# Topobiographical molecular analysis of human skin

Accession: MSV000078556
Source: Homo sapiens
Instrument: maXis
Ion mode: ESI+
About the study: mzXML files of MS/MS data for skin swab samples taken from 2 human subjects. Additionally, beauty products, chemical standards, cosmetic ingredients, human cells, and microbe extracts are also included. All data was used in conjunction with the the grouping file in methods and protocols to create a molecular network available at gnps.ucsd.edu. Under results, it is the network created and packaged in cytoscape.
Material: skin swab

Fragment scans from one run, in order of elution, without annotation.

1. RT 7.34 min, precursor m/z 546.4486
# mass,Intensity
233.020,33
239.111,29
337.105,100
337.175,36
376.338,30
403.771,36
509.496,34
520.229,30
528.365,49
543.452,43

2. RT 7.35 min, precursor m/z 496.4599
# mass,Intensity
133.085,22
177.112,11
197.228,4
283.176,23
284.178,5
285.279,12
329.306,7
479.394,100
480.399,37
481.399,6

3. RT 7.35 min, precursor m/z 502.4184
# mass,Intensity
124.086,90
136.936,76
233.077,79
239.090,76
277.228,86
349.680,86
398.844,79
460.751,86
477.394,100
482.396,83

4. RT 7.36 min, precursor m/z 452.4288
# mass,Intensity
133.086,14
177.114,7
195.120,7
221.134,5
239.149,23
241.254,8
285.279,8
329.304,4
435.367,100
436.371,18

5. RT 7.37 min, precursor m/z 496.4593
# mass,Intensity
133.086,20
177.112,11
221.140,12
265.164,6
283.173,14
285.281,15
329.308,10
330.306,7
479.395,100
480.395,31

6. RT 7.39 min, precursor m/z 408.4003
# mass,Intensity
127.146,7
133.085,14
151.097,3
177.111,14
195.122,38
285.284,5
329.307,4
391.341,100
392.345,20
393.344,8

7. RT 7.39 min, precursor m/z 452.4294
# mass,Intensity
133.085,16
134.086,9
177.117,10
221.135,8
239.147,21
285.280,14
391.338,10
435.365,100
436.373,31
450.354,8

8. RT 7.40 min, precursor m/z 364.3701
# mass,Intensity
133.084,52
141.165,9
151.096,100
152.100,12
165.096,9
241.244,14
242.261,12
243.099,21
347.316,59
348.318,14

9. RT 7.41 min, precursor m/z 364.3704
# mass,Intensity
133.084,26
151.097,93
164.078,19
223.025,13
243.099,15
285.274,20
321.904,13
325.277,13
347.315,100
348.319,13

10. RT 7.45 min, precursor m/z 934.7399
# mass,Intensity
133.089,10
163.111,10
283.192,10
283.264,100
283.315,10
284.271,42
295.198,12
368.243,10
444.097,11
917.624,12

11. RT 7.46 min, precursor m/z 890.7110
# mass,Intensity
133.085,11
206.147,10
222.132,10
265.141,11
283.263,100
284.267,30
624.249,10
728.413,13
791.371,10
873.612,13

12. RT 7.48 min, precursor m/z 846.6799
# mass,Intensity
133.093,8
175.099,12
175.149,8
283.261,100
284.267,15
332.891,8
366.152,7
743.662,8
830.598,9
843.581,8

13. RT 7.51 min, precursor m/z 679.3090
# mass,Intensity
209.129,5
243.103,4
323.175,5
337.103,82
338.107,12
365.136,100
366.140,27
367.142,8
367.907,5
463.774,5

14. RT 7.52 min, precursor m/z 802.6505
# mass,Intensity
121.105,11
133.089,14
283.262,100
284.265,31
307.202,11
337.111,16
415.331,10
491.323,11
715.425,11
785.563,24

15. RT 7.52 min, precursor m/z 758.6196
# mass,Intensity
215.185,11
232.128,10
244.171,11
283.263,100
284.266,24
296.241,10
336.853,11
416.353,13
741.526,15
756.038,10

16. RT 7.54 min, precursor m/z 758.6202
# mass,Intensity
135.116,8
151.077,9
177.112,11
283.263,100
284.267,33
285.912,10
462.148,9
657.671,10
741.534,15
743.540,9

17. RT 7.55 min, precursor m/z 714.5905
# mass,Intensity
117.085,14
220.804,16
233.181,20
265.166,18
283.264,100
284.268,20
384.736,13
440.376,13
567.805,13
697.513,27

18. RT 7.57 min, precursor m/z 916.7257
# mass,Intensity
229.918,13
250.908,12
309.281,100
310.283,18
311.288,14
319.929,12
657.965,13
677.979,31
789.987,34
899.622,15

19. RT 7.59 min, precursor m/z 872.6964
# mass,Intensity
109.103,10
121.101,22
177.110,15
309.279,100
310.284,28
479.121,11
634.991,9
826.688,9
855.613,24
856.610,22

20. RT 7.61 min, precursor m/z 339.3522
# mass,Intensity
109.107,4
139.113,4
153.127,4
163.076,5
163.146,3
185.156,3
303.307,4
304.309,5
321.312,4
337.105,100

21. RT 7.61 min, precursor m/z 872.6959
# mass,Intensity
184.886,9
309.280,100
310.285,14
311.287,10
354.740,9
365.148,10
668.485,9
855.598,27
856.596,16
857.624,19

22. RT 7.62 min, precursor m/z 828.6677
# mass,Intensity
106.076,7
177.107,11
244.146,7
266.151,6
309.278,100
310.282,33
591.427,6
811.576,19
824.449,7
825.972,12

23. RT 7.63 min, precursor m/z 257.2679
# mass,Intensity
97.067,34
103.076,87
131.106,62
135.118,100
159.137,36
163.075,36
173.156,44
187.170,38
201.186,42
219.208,39

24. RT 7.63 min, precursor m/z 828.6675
# mass,Intensity
117.091,8
134.090,7
173.153,10
309.279,100
310.280,31
311.293,15
361.169,7
418.197,7
811.578,24
812.574,17

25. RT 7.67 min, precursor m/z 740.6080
# mass,Intensity
177.113,8
203.134,8
309.279,100
310.282,31
337.104,13
353.309,8
365.142,9
723.521,33
724.523,8
725.577,9

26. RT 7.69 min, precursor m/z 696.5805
# mass,Intensity
109.066,12
217.123,10
267.154,10
277.208,10
309.277,100
310.285,34
317.173,11
355.208,10
679.499,20
680.505,26

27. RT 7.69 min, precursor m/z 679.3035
# mass,Intensity
309.281,3
337.105,49
338.108,9
365.136,100
366.139,19
367.144,5

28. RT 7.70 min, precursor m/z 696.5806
# mass,Intensity
133.082,21
175.133,18
221.132,32
309.278,100
310.283,52
337.107,17
381.115,22
679.496,42
680.428,18
680.502,19

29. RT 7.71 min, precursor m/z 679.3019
# mass,Intensity
329.241,4
337.105,68
338.108,11
365.135,100
366.140,23
367.135,7
367.282,3
576.795,3
650.177,3

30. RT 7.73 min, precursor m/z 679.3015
# mass,Intensity
133.101,4
144.072,4
221.064,4
337.105,70
338.106,15
365.136,100
366.135,21
367.143,6
368.141,5
425.265,4

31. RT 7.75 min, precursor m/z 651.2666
# mass,Intensity
105.032,7
145.103,7
161.134,8
233.177,7
263.233,7
266.115,7
337.103,100
338.107,30
374.265,7
462.678,7

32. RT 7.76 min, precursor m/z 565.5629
# mass,Intensity
111.081,17
125.097,11
247.241,22
265.250,100
265.334,12
266.256,19
283.263,62
309.276,27
529.500,16
547.515,24

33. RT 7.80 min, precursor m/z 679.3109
# mass,Intensity
337.105,54
338.107,12
365.136,100
366.140,23

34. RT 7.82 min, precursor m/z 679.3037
# mass,Intensity
337.107,58
338.108,15
365.135,100
366.140,26
367.154,4

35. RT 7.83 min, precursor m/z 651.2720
# mass,Intensity
261.045,4
267.164,4
334.096,4
337.105,100
338.108,19
339.112,15
408.294,3
423.344,3
612.329,3
648.479,4

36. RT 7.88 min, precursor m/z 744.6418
# mass,Intensity
84.962,60
117.089,58
156.034,78
165.114,58
204.156,68
337.093,63
501.579,68
707.417,68
727.553,100
728.552,68

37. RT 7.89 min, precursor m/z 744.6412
# mass,Intensity
115.116,34
116.054,32
173.155,34
264.835,32
283.266,35
290.239,32
337.107,100
455.886,35
727.549,55
728.606,38

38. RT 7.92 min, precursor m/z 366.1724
# mass,Intensity
229.027,62
243.096,100
243.128,75
290.239,69
347.104,59

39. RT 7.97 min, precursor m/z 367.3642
# mass,Intensity
133.102,6
145.101,6
159.114,5
365.136,100

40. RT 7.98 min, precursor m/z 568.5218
# mass,Intensity
133.087,17
177.113,10
221.141,11
313.310,28
327.202,16
328.205,14
329.302,12
357.334,9
551.450,100
552.453,27

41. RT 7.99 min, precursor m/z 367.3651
# mass,Intensity
129.859,3
243.097,4
247.235,3
259.245,3
365.135,100

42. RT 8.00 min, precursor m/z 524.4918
# mass,Intensity
133.086,12
177.110,25
283.173,33
284.179,15
313.309,19
314.313,9
337.273,10
507.425,100
508.429,38
509.372,9

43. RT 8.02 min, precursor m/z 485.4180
# mass,Intensity
113.058,38
141.111,100
164.025,44
177.115,39
195.124,43
197.087,39
206.195,38
405.355,52
410.362,44
437.065,44

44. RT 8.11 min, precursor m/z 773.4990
# mass,Intensity
151.082,9
187.112,8
282.898,9
337.103,25
338.112,10
459.323,100
460.330,27
461.328,11
462.841,9
685.958,9

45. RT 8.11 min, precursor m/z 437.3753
# mass,Intensity
119.089,62
133.101,62
151.116,69
197.129,67
215.148,69
223.150,72
231.136,74
248.158,67
263.184,64
281.181,100

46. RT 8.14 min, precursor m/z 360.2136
# mass,Intensity
92.946,3
105.033,28
163.075,100
164.080,10

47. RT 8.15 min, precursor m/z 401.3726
# mass,Intensity
91.052,51
133.106,45
167.084,35
211.147,39
229.160,62
237.147,35
291.269,86
383.337,100
399.311,56
399.344,35

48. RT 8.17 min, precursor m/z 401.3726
# mass,Intensity
111.079,71
121.103,66
160.126,66
161.132,95
207.210,63
291.271,84
382.353,71
383.331,89
399.308,100
399.360,92

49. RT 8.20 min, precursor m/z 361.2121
# mass,Intensity
104.934,3
105.033,27
106.036,3
163.075,100
164.078,29
173.082,4
232.889,3
258.109,3
279.121,3
342.018,4

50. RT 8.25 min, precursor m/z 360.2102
# mass,Intensity
105.034,25
106.037,5
163.076,100
164.077,12

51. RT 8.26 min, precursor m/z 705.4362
# mass,Intensity
142.938,7
163.079,7
223.070,5
239.089,7
347.175,6
365.137,100
365.847,6
366.141,21
585.417,11
625.432,7

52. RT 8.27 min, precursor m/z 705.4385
# mass,Intensity
121.061,5
214.162,5
244.121,5
269.247,8
365.135,100
366.141,24
585.430,15
602.428,5
604.462,5
701.544,7

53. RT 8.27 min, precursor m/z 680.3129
# mass,Intensity
337.103,58
338.105,16
365.136,100
366.138,28
367.138,6

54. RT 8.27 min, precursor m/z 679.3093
# mass,Intensity
320.233,4
337.106,57
338.105,16
365.136,100
366.142,34
367.144,5
369.897,4
581.455,6
603.449,4
620.969,4

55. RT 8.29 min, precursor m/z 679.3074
# mass,Intensity
337.104,46
338.108,11
339.106,4
365.136,100
366.139,35
367.140,7

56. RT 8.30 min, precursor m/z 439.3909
# mass,Intensity
121.099,37
131.088,28
133.098,41
147.120,43
149.096,100
214.165,28
215.188,31
241.219,32
421.353,31
428.329,28

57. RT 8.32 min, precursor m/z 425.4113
# mass,Intensity
107.088,44
109.101,40
119.084,31
133.101,28
203.179,31
205.194,100
217.196,55
329.285,57
407.366,42
408.374,39

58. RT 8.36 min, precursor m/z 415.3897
# mass,Intensity
131.086,100
144.091,57
147.114,72
173.130,51
177.128,60
197.132,57
251.173,51
281.231,53
366.996,53
413.284,60

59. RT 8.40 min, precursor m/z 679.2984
# mass,Intensity
337.105,41
338.110,8
365.136,100
366.138,24
367.145,5

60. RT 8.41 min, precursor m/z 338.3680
# mass,Intensity
109.101,58
128.107,37
135.118,47
198.187,57
226.219,39
240.240,47
268.266,44
303.304,100
321.320,91
322.317,47

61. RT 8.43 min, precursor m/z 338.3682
# mass,Intensity
95.088,23
135.117,50
137.133,34
139.149,33
170.152,36
198.180,23
212.200,23
303.304,37
321.315,100
322.317,30

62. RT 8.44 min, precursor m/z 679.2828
# mass,Intensity
116.077,3
330.226,3
337.105,43
338.107,16
365.135,100
366.142,22
461.349,4
503.397,4
664.983,3
677.478,4

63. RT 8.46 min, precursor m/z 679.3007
# mass,Intensity
105.075,5
131.081,5
172.136,4
300.759,5
337.104,56
338.107,10
339.109,6
365.136,100
366.141,26
367.143,6

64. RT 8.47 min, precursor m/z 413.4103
# mass,Intensity
105.069,13
107.086,12
119.089,12
145.100,15
159.115,18
213.161,16
255.208,15
395.367,100
396.368,46
411.363,37

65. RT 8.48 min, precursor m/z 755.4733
# mass,Intensity
173.156,9
272.701,8
337.104,12
365.134,100
366.139,21
569.924,9
751.485,9
751.577,9
752.076,9
753.555,15

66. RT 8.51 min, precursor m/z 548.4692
# mass,Intensity
115.110,19
117.092,17
173.154,39
277.219,21
295.225,33
301.217,18
539.912,100
540.416,64
541.411,28
542.897,24

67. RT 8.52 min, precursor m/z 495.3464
# mass,Intensity
105.069,62
109.101,75
143.099,60
144.108,55
193.087,67
263.265,60
267.138,58
293.190,58
449.385,100
493.350,85

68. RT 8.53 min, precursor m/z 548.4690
# mass,Intensity
171.099,17
173.154,30
295.229,19
298.737,27
359.253,19
539.913,100
540.415,61
540.910,41
541.417,20
542.391,40

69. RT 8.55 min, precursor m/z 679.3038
# mass,Intensity
249.154,3
294.693,3
313.216,3
337.104,48
338.109,19
365.137,100
366.137,22
367.137,7
411.361,5
413.364,4

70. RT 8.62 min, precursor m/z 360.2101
# mass,Intensity
105.034,45
149.060,3
163.077,100
164.078,12

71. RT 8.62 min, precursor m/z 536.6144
# mass,Intensity
112.115,42
173.152,34
239.163,55
261.118,58
284.293,59
371.114,41
520.507,100
521.512,36
533.381,77
534.380,98

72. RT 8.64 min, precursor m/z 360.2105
# mass,Intensity
105.033,35
106.037,8
163.075,100
164.079,13
165.080,4

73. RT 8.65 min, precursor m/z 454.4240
# mass,Intensity
94.065,10
98.064,9
121.103,14
141.113,32
179.111,10
196.133,13
406.371,13
436.380,100
437.379,82
438.388,20

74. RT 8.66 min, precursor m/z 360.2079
# mass,Intensity
105.034,54
106.036,8
163.076,100
164.079,18
341.287,3
343.141,3

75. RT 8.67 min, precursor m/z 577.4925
# mass,Intensity
173.154,35
261.110,88
269.727,40
337.108,85
365.139,38
536.576,75
560.503,46
568.933,100
569.432,55
571.406,48

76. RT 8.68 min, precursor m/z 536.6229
# mass,Intensity
261.185,34
264.271,53
265.264,33
284.290,86
285.294,42
326.342,39
337.104,51
504.432,33
520.513,100
533.381,33

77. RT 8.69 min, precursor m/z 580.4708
# mass,Intensity
173.155,25
231.194,26
536.579,27
568.934,70
569.435,67
569.935,36
571.907,52
577.445,100
577.949,100
578.446,66

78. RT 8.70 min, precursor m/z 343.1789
# mass,Intensity
105.035,20
106.041,14
163.075,100
164.076,12
165.083,7
211.149,7
257.107,7
291.201,9
337.218,8
341.362,7

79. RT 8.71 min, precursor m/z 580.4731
# mass,Intensity
231.194,26
243.171,29
270.218,16
568.928,36
569.434,26
571.413,49
571.913,23
577.447,75
577.946,100
578.447,34

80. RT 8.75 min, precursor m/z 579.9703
# mass,Intensity
173.156,24
231.197,17
536.570,21
568.932,50
569.436,39
571.412,33
571.913,20
577.448,97
577.947,100
578.446,59

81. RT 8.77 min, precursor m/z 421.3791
# mass,Intensity
173.133,19
175.149,21
191.180,17
217.158,100
217.200,16
218.164,34
326.258,16
337.105,31
403.330,17
419.336,17

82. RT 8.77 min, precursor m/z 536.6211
# mass,Intensity
97.066,46
175.152,40
178.111,46
182.968,51
215.123,47
240.271,44
284.295,100
326.324,42
337.104,44
400.963,42

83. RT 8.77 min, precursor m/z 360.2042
# mass,Intensity
105.034,40
106.037,6
163.076,100
164.079,12
165.079,4

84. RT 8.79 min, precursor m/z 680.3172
# mass,Intensity
337.105,50
338.105,10
365.136,100
366.138,24
367.143,5
677.456,4

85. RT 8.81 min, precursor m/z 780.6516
# mass,Intensity
117.092,32
173.152,38
283.264,36
337.106,99
338.104,24
365.137,77
366.142,30
471.308,100
472.315,20
778.678,22

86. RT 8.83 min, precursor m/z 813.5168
# mass,Intensity
149.053,4
155.067,3
206.141,3
251.896,3
365.135,100
366.138,18
471.308,64
472.311,14
809.724,5
811.587,4

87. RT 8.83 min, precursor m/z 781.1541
# mass,Intensity
117.091,9
233.177,9
337.104,77
338.102,9
365.135,35
366.144,12
471.309,100
472.311,17
772.061,7
778.584,7

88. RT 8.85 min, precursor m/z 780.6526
# mass,Intensity
117.091,32
118.098,14
233.174,23
255.233,17
283.267,20
337.103,57
365.133,100
366.141,34
372.276,14
471.307,51

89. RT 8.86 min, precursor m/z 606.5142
# mass,Intensity
173.154,67
255.231,100
291.194,30
347.223,31
365.129,62
423.378,30
597.962,37
598.462,39
604.472,73
604.541,45

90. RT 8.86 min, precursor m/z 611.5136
# mass,Intensity
107.964,8
121.102,11
133.102,9
149.130,7
243.176,10
277.211,16
301.213,12
423.362,100
424.366,27
608.944,8

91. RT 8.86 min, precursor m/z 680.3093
# mass,Intensity
327.076,8
337.105,62
338.110,13
365.136,100
366.138,31
383.141,14
439.205,10
495.269,7
663.451,20
664.455,8

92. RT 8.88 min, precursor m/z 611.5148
# mass,Intensity
173.154,9
174.155,7
185.136,12
214.152,16
231.199,11
259.219,10
295.230,12
423.361,100
424.365,46
609.445,16

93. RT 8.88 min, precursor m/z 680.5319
# mass,Intensity
327.076,13
337.104,46
338.106,9
365.135,100
366.140,25
383.141,15
439.203,15
496.264,8
663.452,39
664.455,16

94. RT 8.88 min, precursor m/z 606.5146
# mass,Intensity
115.113,48
173.154,100
255.229,57
365.134,55
423.361,80
597.951,67
598.453,90
600.426,33
604.485,53
604.551,34

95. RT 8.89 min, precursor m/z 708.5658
# mass,Intensity
269.248,11
327.081,15
365.136,100
366.138,32
367.140,9
383.142,10
439.207,14
495.262,8
663.452,19
664.453,15

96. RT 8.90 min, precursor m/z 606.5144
# mass,Intensity
115.113,45
117.091,60
173.153,100
231.196,44
255.233,79
365.139,64
597.953,97
598.454,68
598.953,53
600.425,58

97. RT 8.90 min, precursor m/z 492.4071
# mass,Intensity
105.033,44
143.103,11
149.060,78
151.064,25
163.077,10
265.258,11
309.280,100
310.283,31
311.285,15
337.100,14

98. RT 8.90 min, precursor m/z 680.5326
# mass,Intensity
327.077,18
337.105,40
365.136,100
366.137,15
383.139,22
384.143,12
439.203,33
440.206,10
663.452,56
664.458,26

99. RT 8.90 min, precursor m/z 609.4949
# mass,Intensity
173.151,14
231.193,25
233.175,21
597.947,30
598.460,34
598.956,16
606.467,71
606.970,100
607.469,52
607.974,17

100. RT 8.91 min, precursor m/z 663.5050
# mass,Intensity
173.157,17
269.246,49
308.120,18
327.077,100
383.138,82
384.146,24
439.198,43
440.209,20
495.259,24
607.391,36

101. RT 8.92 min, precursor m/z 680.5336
# mass,Intensity
327.078,21
337.105,52
365.136,100
366.138,27
383.141,31
439.204,27
495.267,12
663.451,65
664.455,34
665.456,12

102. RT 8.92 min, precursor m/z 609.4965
# mass,Intensity
173.155,24
231.193,19
283.262,21
597.954,35
598.452,35
598.948,38
606.469,94
606.968,100
607.471,83
607.966,39

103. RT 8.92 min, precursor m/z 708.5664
# mass,Intensity
269.246,9
327.076,16
365.135,100
366.140,27
383.142,28
439.203,26
495.268,13
663.455,21
664.456,16
706.616,14

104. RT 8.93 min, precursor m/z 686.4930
# mass,Intensity
143.079,77
281.241,77
283.149,84
300.238,77
329.075,81
366.296,100
397.360,77
483.793,81
650.587,90
665.452,90

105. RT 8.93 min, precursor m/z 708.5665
# mass,Intensity
269.244,15
327.078,18
365.136,100
366.141,24
383.140,25
439.203,38
495.267,17
663.453,46
664.456,22
706.612,15

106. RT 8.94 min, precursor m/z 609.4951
# mass,Intensity
173.153,18
597.958,29
598.458,29
598.956,16
600.442,18
601.441,18
606.469,87
606.969,100
607.473,46
607.970,22

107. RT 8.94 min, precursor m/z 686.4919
# mass,Intensity
133.094,71
157.126,56
206.135,44
245.147,45
411.386,45
441.217,49
443.220,65
665.459,78
665.552,47
666.456,100

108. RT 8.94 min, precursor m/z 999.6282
# mass,Intensity
184.888,4
191.032,4
336.233,3
337.105,100
338.108,28
339.109,6
365.144,3
685.430,17
686.437,7
687.447,5

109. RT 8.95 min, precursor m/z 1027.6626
# mass,Intensity
149.096,5
163.040,5
324.295,5
365.135,100
366.139,40
367.137,11
367.183,5
664.447,5
685.432,15
786.021,5

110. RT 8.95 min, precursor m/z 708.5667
# mass,Intensity
327.077,17
365.134,100
366.140,33
383.139,38
384.143,10
439.203,47
495.266,23
663.452,81
664.457,32
665.460,13

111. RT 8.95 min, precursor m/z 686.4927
# mass,Intensity
121.068,48
157.116,50
231.081,50
235.158,100
269.247,52
305.748,52
307.276,50
386.155,60
441.211,74
666.467,86

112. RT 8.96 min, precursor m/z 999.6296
# mass,Intensity
233.095,4
333.889,4
337.105,100
337.232,4
338.106,27
417.713,4
664.456,6
685.435,21
686.440,16
687.433,4

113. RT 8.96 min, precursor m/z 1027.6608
# mass,Intensity
231.214,4
279.088,4
299.205,4
365.135,100
365.710,5
366.136,35
496.275,6
664.451,6
685.430,13
686.432,7

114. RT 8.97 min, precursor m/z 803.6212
# mass,Intensity
112.087,21
117.092,7
141.114,100
255.233,9
365.133,8
495.264,14
664.461,7
733.503,29
734.504,11
735.508,8

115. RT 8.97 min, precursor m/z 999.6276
# mass,Intensity
204.992,4
239.778,4
337.104,100
338.106,25
554.353,4
665.461,5
685.434,19
686.435,7
686.453,6
981.939,4

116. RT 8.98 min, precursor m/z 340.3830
# mass,Intensity
90.979,8
105.032,25
125.096,7
163.030,8
163.073,33
170.969,8
304.168,8
337.099,6
338.107,100

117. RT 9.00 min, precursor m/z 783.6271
# mass,Intensity
173.153,20
231.198,10
337.099,9
365.140,14
772.082,10
780.590,69
781.094,100
781.599,30
781.667,11
782.094,10

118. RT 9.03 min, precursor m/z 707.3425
# mass,Intensity
269.251,8
327.075,7
365.136,100
366.138,44
383.139,14
384.140,7
439.201,18
440.207,6
663.451,26
664.459,9
